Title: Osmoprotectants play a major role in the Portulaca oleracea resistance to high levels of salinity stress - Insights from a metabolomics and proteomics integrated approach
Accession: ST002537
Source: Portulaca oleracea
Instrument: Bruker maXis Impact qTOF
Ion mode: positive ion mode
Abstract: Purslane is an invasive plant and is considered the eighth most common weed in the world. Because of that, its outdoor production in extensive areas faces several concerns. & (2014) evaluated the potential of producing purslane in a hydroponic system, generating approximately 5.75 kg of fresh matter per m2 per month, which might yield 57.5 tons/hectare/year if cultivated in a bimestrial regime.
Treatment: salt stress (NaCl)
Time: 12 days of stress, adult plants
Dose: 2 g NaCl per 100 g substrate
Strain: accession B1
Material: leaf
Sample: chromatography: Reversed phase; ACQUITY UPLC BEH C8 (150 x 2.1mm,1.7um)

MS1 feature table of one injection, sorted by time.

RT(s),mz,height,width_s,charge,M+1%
885,99.0,1.6e3,8,-,-
885,124.1,2.8e3,6,-,-
885,141.1,1.7e3,31,-,-
885,245.9,2.8e3,37,-,-
885,477.8,1.1e3,3,-,-
886,316.3,2.8e3,5,-,-
886,457.3,2.5e3,3,-,-
886,394.1,1.2e3,3,-,-
887,100.0,1.6e3,9,-,-
887,183.0,1.8e3,31,-,-
887,614.4,1.5e3,4,-,-
888,215.9,1.8e3,7,-,-
888,124.1,2.5e3,4,-,-
888,323.1,1.7e3,9,-,-
889,296.3,2.0e3,7,-,-
889,279.9,1.5e3,4,-,-
889,79.0,1.7e3,2,-,-
889,286.9,1.6e3,10,-,-
890,101.1,2.3e3,10,-,-
890,87.0,1.5e3,4,-,-
890,178.1,1.3e3,1,-,-
890,281.2,2.2e3,3,-,-
890,226.2,1.4e3,4,-,-
890,235.9,1.4e3,2,-,-
890,312.4,1.8e3,14,-,-
891,395.2,2.4e3,5,-,-
891,110.5,1.2e3,3,-,-
891,284.3,3.0e3,31,-,-
892,201.0,2.4e3,32,-,-
892,150.1,1.5e3,3,-,-
893,112.0,2.2e3,37,-,-
893,321.3,1.7e3,9,-,-
893,121.1,1.6e3,2,-,-
893,185.0,1.5e3,4,-,-
893,365.1,3.1e3,6,-,-
893,101.1,2.4e3,1,-,-
893,97.5,2.0e3,9,-,-
893,99.0,1.2e3,3,-,-
894,357.3,2.8e3,5,-,-
894,313.2,2.2e3,6,-,-
